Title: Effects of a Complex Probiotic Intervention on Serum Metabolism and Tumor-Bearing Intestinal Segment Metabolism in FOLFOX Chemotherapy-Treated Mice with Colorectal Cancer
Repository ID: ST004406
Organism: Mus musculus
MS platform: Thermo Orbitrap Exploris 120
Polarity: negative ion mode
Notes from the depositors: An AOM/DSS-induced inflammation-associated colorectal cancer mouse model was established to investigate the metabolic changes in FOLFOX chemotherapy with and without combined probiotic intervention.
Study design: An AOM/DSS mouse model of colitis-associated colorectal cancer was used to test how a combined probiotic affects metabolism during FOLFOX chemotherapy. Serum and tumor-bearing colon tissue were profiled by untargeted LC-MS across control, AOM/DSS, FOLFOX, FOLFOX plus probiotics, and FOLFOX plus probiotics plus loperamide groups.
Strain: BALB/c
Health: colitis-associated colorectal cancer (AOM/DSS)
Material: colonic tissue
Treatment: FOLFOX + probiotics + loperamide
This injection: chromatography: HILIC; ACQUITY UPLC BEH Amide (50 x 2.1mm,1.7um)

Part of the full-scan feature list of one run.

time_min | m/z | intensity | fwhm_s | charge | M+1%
4.42 | 557.006 | 4.5e5 | 3 | - | -
4.42 | 336.998 | 3.7e5 | 8 | - | -
4.42 | 322.017 | 2.9e5 | 4 | - | -
4.42 | 292.946 | 2.8e5 | 2 | - | -
4.42 | 801.061 | 2.8e5 | 3 | - | -
4.42 | 660.991 | 2.7e5 | 3 | - | -
4.42 | 281.003 | 2.6e5 | 8 | - | -
4.42 | 518.066 | 2.5e5 | 3 | - | -
4.42 | 87.008 | 2.4e5 | 16 | - | -
4.42 | 676.964 | 2.0e5 | 3 | - | -
4.42 | 474.970 | 1.6e5 | 5 | - | -
4.43 | 378.980 | 1.6e6 | 4 | 1 | 8
4.43 | 310.956 | 9.6e5 | 5 | - | -
4.43 | 314.975 | 9.3e5 | 3 | - | -
4.43 | 347.001 | 8.8e5 | 6 | 1 | 10
4.43 | 639.009 | 7.8e5 | 3 | 1 | 17
4.43 | 184.985 | 7.2e5 | 9 | - | -
4.43 | 394.954 | 6.0e5 | 4 | - | -
4.43 | 451.047 | 5.3e5 | 5 | 1 | 13
4.43 | 416.964 | 5.2e5 | 4 | - | -
4.43 | 617.027 | 4.8e5 | 3 | - | -
4.43 | 445.013 | 4.5e5 | 5 | - | -
4.43 | 429.019 | 4.1e5 | 4 | - | -
4.43 | 736.984 | 4.1e5 | 3 | - | -
4.43 | 779.079 | 4.0e5 | 3 | - | -
4.43 | 654.982 | 3.2e5 | 3 | - | -
4.43 | 489.040 | 2.9e5 | 4 | - | -
4.43 | 498.939 | 2.9e5 | 4 | - | -
4.43 | 514.912 | 2.2e5 | 4 | - | -
4.43 | 459.031 | 1.9e5 | 5 | - | -
4.43 | 752.958 | 1.9e5 | 3 | - | -
4.43 | 758.965 | 1.9e5 | 3 | - | -
4.43 | 399.008 | 1.9e5 | 5 | - | -
4.43 | 774.941 | 1.8e5 | 3 | - | -
4.44 | 476.957 | 1.1e6 | 4 | 1 | 7
4.44 | 523.056 | 6.8e5 | 10 | 1 | 17
4.44 | 254.899 | 5.4e5 | 8 | 1 | 14
4.44 | 662.155 | 5.0e5 | 3 | 1 | 20
4.44 | 492.931 | 4.6e5 | 4 | - | -
4.44 | 358.946 | 4.1e5 | 4 | 1 | 19
4.44 | 324.972 | 2.5e5 | 6 | - | -
4.44 | 596.915 | 2.2e5 | 4 | - | -
4.44 | 330.574 | 2.0e5 | 4 | - | -
4.44 | 496.931 | 2.0e5 | 4 | - | -
4.44 | 340.967 | 1.8e5 | 5 | - | -
4.44 | 612.888 | 1.7e5 | 4 | - | -
4.44 | 710.863 | 1.4e5 | 3 | - | -
4.45 | 273.001 | 1.2e6 | 3 | - | -
4.45 | 454.974 | 1.1e6 | 5 | 1 | 8
4.45 | 252.941 | 7.6e5 | 5 | - | -
4.45 | 574.933 | 7.1e5 | 4 | - | -
4.45 | 364.967 | 6.6e5 | 3 | - | -
4.45 | 533.029 | 4.2e5 | 3 | - | -
4.45 | 370.979 | 3.4e5 | 3 | - | -
4.45 | 590.906 | 3.2e5 | 3 | - | -
4.45 | 428.982 | 2.2e5 | 2 | - | -
4.45 | 672.908 | 1.9e5 | 3 | - | -
4.45 | 356.014 | 1.7e5 | 6 | - | -
4.45 | 314.027 | 1.7e5 | 3 | - | -
4.45 | 312.917 | 1.7e5 | 6 | - | -
4.47 | 252.951 | 5.8e5 | 8 | - | -
4.47 | 693.970 | 2.2e5 | 5 | - | -
4.47 | 519.999 | 2.2e5 | 5 | - | -
4.47 | 617.975 | 2.0e5 | 5 | - | -
4.47 | 715.949 | 1.7e5 | 4 | - | -
4.47 | 266.967 | 1.6e5 | 12 | - | -
4.47 | 387.009 | 1.4e5 | 9 | - | -
4.48 | 400.040 | 4.2e5 | 6 | - | -
4.48 | 595.993 | 2.8e5 | 6 | - | -
4.48 | 379.928 | 1.6e5 | 8 | - | -
4.48 | 326.988 | 1.5e5 | 13 | - | -
4.50 | 387.116 | 8.1e5 | 5 | 1 | 14
4.50 | 256.969 | 8.0e5 | 3 | - | -
4.50 | 212.980 | 6.5e5 | 3 | - | -
4.50 | 400.988 | 4.2e5 | 6 | - | -
4.50 | 275.943 | 3.2e5 | 8 | - | -
4.50 | 222.014 | 2.9e5 | 8 | - | -
4.50 | 275.016 | 2.8e5 | 6 | - | -
4.50 | 737.013 | 1.5e5 | 5 | - | -
4.51 | 259.970 | 1.0e6 | 8 | - | -
4.51 | 308.977 | 6.9e5 | 3 | - | -
4.51 | 281.030 | 6.7e5 | 5 | - | -
4.51 | 715.980 | 5.9e5 | 5 | - | -
4.51 | 455.924 | 5.1e5 | 9 | - | -
4.51 | 209.029 | 4.5e5 | 50 | - | -
4.51 | 618.002 | 4.2e5 | 5 | - | -
4.51 | 596.942 | 4.1e5 | 6 | - | -
4.51 | 813.957 | 4.0e5 | 5 | - | -
4.51 | 219.977 | 3.5e5 | 8 | - | -
4.51 | 165.040 | 3.3e5 | 69 | - | -
4.51 | 373.921 | 3.2e5 | 8 | - | -
4.51 | 234.940 | 2.9e5 | 3 | - | -
4.51 | 553.900 | 2.8e5 | 9 | - | -
4.51 | 303.012 | 2.8e5 | 5 | - | -
4.51 | 258.985 | 2.3e5 | 4 | - | -
4.51 | 710.892 | 2.2e5 | 5 | - | -
4.51 | 835.938 | 2.1e5 | 5 | - | -
4.51 | 136.964 | 2.1e5 | 4 | - | -
4.51 | 911.932 | 2.1e5 | 5 | - | -
4.51 | 857.001 | 1.9e5 | 3 | - | -
4.51 | 639.984 | 1.8e5 | 5 | - | -
4.51 | 612.915 | 1.6e5 | 6 | - | -
4.51 | 477.906 | 1.5e5 | 9 | - | -
4.51 | 575.883 | 1.4e5 | 9 | - | -
4.52 | 357.946 | 9.0e5 | 8 | - | -
4.52 | 672.936 | 6.9e5 | 6 | - | -
4.52 | 574.959 | 6.2e5 | 6 | - | -
4.52 | 694.918 | 5.1e5 | 7 | - | -
4.52 | 498.966 | 3.3e5 | 6 | - | -
4.52 | 770.913 | 3.1e5 | 5 | - | -
4.52 | 476.983 | 2.8e5 | 5 | - | -
4.52 | 737.961 | 2.6e5 | 5 | - | -
4.52 | 792.895 | 2.5e5 | 7 | - | -
4.52 | 759.024 | 1.8e5 | 4 | - | -
4.52 | 379.006 | 1.7e5 | 5 | - | -
4.52 | 514.938 | 1.7e5 | 6 | - | -
4.52 | 377.920 | 1.4e5 | 8 | - | -
4.54 | 335.964 | 7.3e5 | 7 | - | -
4.54 | 433.941 | 5.3e5 | 8 | - | -
4.54 | 531.917 | 5.0e5 | 8 | - | -
4.54 | 158.925 | 4.6e5 | 21 | - | -
4.54 | 296.981 | 3.2e5 | 11 | - | -
4.54 | 471.897 | 2.6e5 | 9 | - | -
4.54 | 629.894 | 1.6e5 | 9 | - | -
4.55 | 651.876 | 2.7e5 | 10 | - | -
4.55 | 554.121 | 2.4e5 | 3 | - | -
4.55 | 569.873 | 1.6e5 | 8 | - | -
4.56 | 462.065 | 4.4e5 | 3 | - | -
4.56 | 191.030 | 3.8e5 | 21 | - | -
4.56 | 667.062 | 2.8e5 | 3 | - | -
4.56 | 230.529 | 2.5e5 | 2 | - | -
4.56 | 752.161 | 1.7e5 | 3 | - | -
4.56 | 333.027 | 1.5e5 | 3 | - | -
4.57 | 709.119 | 1.5e6 | 3 | 1 | 26
4.57 | 633.124 | 2.7e5 | 3 | - | -
4.57 | 390.899 | 2.7e5 | 10 | - | -
4.57 | 807.096 | 2.5e5 | 3 | - | -
4.57 | 731.101 | 2.4e5 | 3 | - | -
4.57 | 306.064 | 1.6e5 | 3 | - | -
4.57 | 829.077 | 1.5e5 | 3 | - | -
4.57 | 850.138 | 1.4e5 | 3 | - | -
4.60 | 736.965 | 1.6e5 | 8 | - | -
4.61 | 519.030 | 6.0e5 | 7 | - | -
4.61 | 421.053 | 4.4e5 | 6 | - | -
4.61 | 323.076 | 4.2e5 | 7 | 1 | 17
4.61 | 617.006 | 2.9e5 | 7 | - | -
4.61 | 714.983 | 2.5e5 | 7 | - | -
4.61 | 812.959 | 2.1e5 | 7 | - | -
4.61 | 191.033 | 1.8e5 | 41 | - | -
4.62 | 425.144 | 2.5e5 | 6 | - | -
4.62 | 513.944 | 2.1e5 | 11 | - | -
4.62 | 362.037 | 2.1e5 | 9 | - | -
4.62 | 638.988 | 2.0e5 | 7 | - | -
4.62 | 541.012 | 1.7e5 | 8 | - | -
4.62 | 392.071 | 1.7e5 | 5 | - | -
4.62 | 702.095 | 1.4e5 | 5 | - | -
4.62 | 800.071 | 1.4e5 | 5 | - | -
4.62 | 604.119 | 1.4e5 | 5 | - | -
4.64 | 561.076 | 6.2e5 | 7 | 1 | 16
4.64 | 659.053 | 5.0e5 | 6 | 1 | 20
4.64 | 463.100 | 4.5e5 | 7 | 1 | 14
4.64 | 757.030 | 3.2e5 | 7 | 1 | 30
4.64 | 681.035 | 1.9e5 | 7 | 1 | 27
4.64 | 545.103 | 1.4e5 | 7 | - | -
4.65 | 378.011 | 1.2e6 | 9 | 1 | 6
4.65 | 855.006 | 2.5e5 | 7 | - | -
4.66 | 611.920 | 2.0e5 | 10 | - | -
4.66 | 583.059 | 1.9e5 | 7 | - | -
4.66 | 779.012 | 1.5e5 | 7 | - | -
4.67 | 573.964 | 7.5e5 | 9 | - | -
4.67 | 399.993 | 5.0e5 | 10 | - | -
4.67 | 671.941 | 2.3e5 | 9 | - | -
4.67 | 791.899 | 1.4e5 | 10 | - | -
4.68 | 497.970 | 5.3e5 | 11 | 1 | 7
4.68 | 595.947 | 4.7e5 | 10 | - | -
4.68 | 693.923 | 2.8e5 | 10 | - | -
4.69 | 368.998 | 3.0e5 | 8 | - | -
4.69 | 415.967 | 1.6e5 | 11 | - | -
4.72 | 412.881 | 8.4e5 | 22 | - | -
4.72 | 194.937 | 6.3e5 | 20 | - | -
4.72 | 197.894 | 1.6e5 | 11 | - | -
4.74 | 334.878 | 7.4e5 | 9 | 1 | 6
4.74 | 198.917 | 5.3e5 | 45 | - | -
4.74 | 428.855 | 3.8e5 | 10 | - | -
4.74 | 232.901 | 3.7e5 | 46 | - | -
4.74 | 532.841 | 2.3e5 | 13 | - | -
4.74 | 512.821 | 2.2e5 | 7 | - | -
4.74 | 510.859 | 1.7e5 | 17 | - | -
4.74 | 454.837 | 1.7e5 | 28 | - | -
4.74 | 414.845 | 1.4e5 | 8 | - | -
4.75 | 254.912 | 1.6e6 | 12 | - | -
4.75 | 196.894 | 1.4e6 | 11 | - | -
4.75 | 216.928 | 1.3e6 | 45 | - | -
4.75 | 314.904 | 1.3e6 | 43 | - | -
4.75 | 236.902 | 9.9e5 | 12 | - | -
4.75 | 330.879 | 4.4e5 | 38 | - | -
4.75 | 314.880 | 3.6e5 | 9 | - | -
4.75 | 434.864 | 3.0e5 | 30 | - | -
4.75 | 450.838 | 2.6e5 | 30 | - | -
4.75 | 548.814 | 2.1e5 | 8 | - | -
4.75 | 274.871 | 2.1e5 | 9 | - | -
4.75 | 174.937 | 1.4e5 | 9 | - | -
4.76 | 186.964 | 1.1e6 | 26 | - | -
4.76 | 1024.836 | 2.8e5 | 3 | - | -
4.76 | 625.184 | 2.6e5 | 3 | - | -
4.76 | 291.082 | 2.0e5 | 13 | - | -
4.78 | 171.910 | 1.5e5 | 11 | - | -
4.79 | 467.033 | 7.2e5 | 9 | 1 | 9
4.79 | 489.017 | 3.7e5 | 13 | - | -
4.79 | 131.082 | 2.0e5 | 13 | - | -
4.79 | 445.191 | 1.7e5 | 7 | - | -
4.79 | 641.144 | 1.5e5 | 7 | - | -
4.80 | 228.920 | 1.1e6 | 9 | - | -
4.80 | 343.993 | 9.2e5 | 9 | 1 | 13
4.80 | 271.080 | 5.9e5 | 9 | 1 | 8
4.80 | 369.057 | 3.2e5 | 9 | - | -
4.80 | 565.010 | 3.0e5 | 9 | - | -
4.80 | 543.168 | 2.1e5 | 7 | - | -
4.80 | 309.036 | 2.0e5 | 18 | - | -
4.80 | 407.013 | 1.5e5 | 14 | - | -
4.81 | 270.938 | 9.7e5 | 30 | - | -
4.81 | 293.062 | 5.9e5 | 14 | 1 | 6
4.81 | 391.039 | 4.7e5 | 16 | 1 | 10
4.81 | 586.993 | 2.9e5 | 10 | - | -
4.81 | 156.936 | 2.0e5 | 10 | - | -
4.81 | 504.990 | 1.7e5 | 11 | - | -
4.81 | 684.969 | 1.6e5 | 7 | - | -
4.81 | 608.975 | 1.4e5 | 13 | - | -
4.83 | 510.999 | 1.5e5 | 16 | - | -
4.83 | 413.021 | 1.5e5 | 14 | - | -
4.84 | 255.106 | 4.0e5 | 20 | 1 | 10
4.85 | 281.014 | 2.1e5 | 29 | - | -
4.86 | 282.974 | 6.5e5 | 32 | - | -
4.86 | 265.056 | 3.2e5 | 11 | - | -
4.86 | 281.978 | 1.8e5 | 27 | - | -
4.87 | 145.098 | 1.3e6 | 10 | 1 | 7
4.87 | 159.965 | 4.5e5 | 38 | - | -
4.88 | 191.030 | 3.1e5 | 17 | - | -
4.89 | 323.145 | 2.2e5 | 7 | - | -
4.89 | 421.121 | 1.6e5 | 5 | - | -
4.94 | 118.998 | 4.4e5 | 32 | - | -
4.95 | 336.886 | 4.1e5 | 32 | - | -
4.96 | 209.975 | 2.4e5 | 32 | - | -
4.96 | 274.989 | 2.4e5 | 25 | - | -
4.98 | 88.991 | 1.4e5 | 23 | - | -
5.02 | 356.860 | 2.2e5 | 31 | - | -
5.04 | 210.971 | 9.6e5 | 33 | - | -
5.05 | 472.819 | 1.4e5 | 25 | - | -
5.06 | 191.010 | 2.3e5 | 11 | - | -
5.10 | 116.982 | 2.3e5 | 34 | - | -
5.11 | 246.949 | 4.1e5 | 32 | - | -
5.12 | 260.962 | 1.4e5 | 23 | - | -
5.13 | 196.894 | 7.5e5 | 16 | - | -
5.13 | 352.860 | 3.1e5 | 32 | - | -
5.14 | 293.996 | 4.2e5 | 29 | - | -
5.14 | 310.854 | 3.3e5 | 16 | - | -
5.14 | 309.855 | 2.9e5 | 18 | - | -
5.14 | 274.871 | 2.8e5 | 14 | - | -
5.14 | 269.942 | 2.4e5 | 32 | - | -
5.14 | 385.004 | 2.1e5 | 18 | - | -
5.14 | 314.858 | 1.5e5 | 18 | - | -
5.15 | 294.992 | 1.6e6 | 29 | 1 | 9
5.15 | 287.952 | 1.3e6 | 21 | - | -
5.15 | 195.905 | 8.8e5 | 19 | 1 | 11
5.15 | 289.948 | 6.0e5 | 20 | 1 | 13
5.15 | 371.973 | 5.3e5 | 16 | - | -
5.15 | 312.854 | 4.4e5 | 18 | - | -
5.15 | 313.003 | 4.3e5 | 35 | - | -
5.15 | 348.915 | 3.8e5 | 20 | 1 | 17
5.15 | 450.947 | 3.4e5 | 13 | 1 | 25
5.15 | 290.945 | 3.3e5 | 20 | - | -
5.15 | 196.903 | 2.7e5 | 17 | - | -
5.15 | 306.856 | 2.5e5 | 18 | - | -
5.15 | 330.995 | 2.4e5 | 25 | - | -
5.15 | 311.855 | 1.9e5 | 18 | - | -
5.15 | 308.854 | 1.6e5 | 16 | - | -
5.16 | 262.952 | 1.3e6 | 23 | - | -
5.16 | 234.913 | 1.3e6 | 16 | - | -
5.16 | 252.923 | 1.1e6 | 14 | - | -
5.16 | 340.930 | 8.5e5 | 19 | 1 | 16
5.16 | 178.972 | 8.0e5 | 46 | - | -
5.16 | 312.890 | 5.6e5 | 13 | - | -
5.16 | 273.882 | 4.4e5 | 16 | - | -
5.16 | 350.859 | 4.3e5 | 11 | 1 | 26
5.16 | 330.900 | 3.5e5 | 12 | 1 | 17
5.16 | 365.929 | 3.2e5 | 15 | - | -
5.16 | 192.911 | 3.0e5 | 18 | - | -
5.16 | 276.894 | 2.8e5 | 23 | - | -
5.16 | 280.908 | 1.6e5 | 34 | - | -
5.16 | 284.918 | 1.5e5 | 12 | - | -
5.16 | 240.870 | 1.5e5 | 24 | - | -
5.16 | 263.951 | 1.4e5 | 24 | - | -
5.17 | 444.903 | 3.1e5 | 11 | 1 | 22
5.17 | 390.980 | 2.5e5 | 21 | - | -
5.17 | 256.918 | 1.4e5 | 37 | - | -
5.19 | 366.926 | 1.3e6 | 18 | 1 | 18
5.19 | 82.954 | 6.7e5 | 34 | - | -
5.19 | 116.928 | 6.1e5 | 29 | - | -
5.19 | 298.931 | 3.9e5 | 28 | - | -
5.19 | 154.062 | 3.5e5 | 39 | - | -
5.19 | 200.943 | 2.2e5 | 23 | - | -
5.19 | 390.831 | 1.9e5 | 10 | - | -
5.19 | 418.902 | 1.6e5 | 35 | - | -
5.20 | 181.947 | 4.1e5 | 36 | - | -
5.20 | 132.030 | 2.2e5 | 34 | - | -
5.20 | 84.951 | 2.1e5 | 33 | - | -
5.20 | 260.975 | 1.9e5 | 29 | - | -
5.20 | 274.880 | 1.9e5 | 16 | - | -
5.20 | 254.882 | 1.5e5 | 13 | - | -
5.20 | 301.905 | 1.4e5 | 33 | - | -
5.20 | 260.909 | 1.4e5 | 21 | - | -
5.20 | 294.905 | 1.4e5 | 23 | - | -
5.22 | 166.983 | 5.7e5 | 36 | - | -
5.23 | 173.965 | 1.9e5 | 31 | - | -
5.25 | 247.989 | 3.4e5 | 37 | - | -
5.25 | 227.004 | 2.4e5 | 37 | - | -
5.26 | 232.978 | 2.3e5 | 20 | - | -
5.27 | 282.957 | 2.0e5 | 23 | - | -
5.28 | 172.957 | 1.2e6 | 24 | - | -
5.28 | 227.101 | 1.4e5 | 18 | - | -
5.28 | 173.957 | 1.4e5 | 22 | - | -
5.30 | 232.924 | 3.0e5 | 25 | - | -
5.30 | 237.950 | 1.7e5 | 22 | - | -
5.31 | 154.947 | 8.5e5 | 24 | - | -
5.31 | 236.952 | 2.8e5 | 27 | - | -
5.31 | 314.928 | 2.0e5 | 25 | - | -
5.31 | 196.994 | 1.8e5 | 26 | - | -
5.31 | 258.081 | 1.6e5 | 23 | - | -
5.32 | 336.898 | 3.4e5 | 27 | 1 | 21
5.32 | 278.000 | 1.7e5 | 23 | - | -
5.33 | 313.930 | 7.9e5 | 18 | - | -
5.35 | 223.019 | 2.0e5 | 25 | - | -
5.35 | 254.959 | 1.4e5 | 72 | - | -
5.36 | 283.028 | 1.6e5 | 30 | - | -
5.41 | 275.934 | 1.7e5 | 35 | - | -
5.44 | 278.928 | 1.7e5 | 36 | - | -
5.51 | 276.931 | 6.2e5 | 34 | - | -
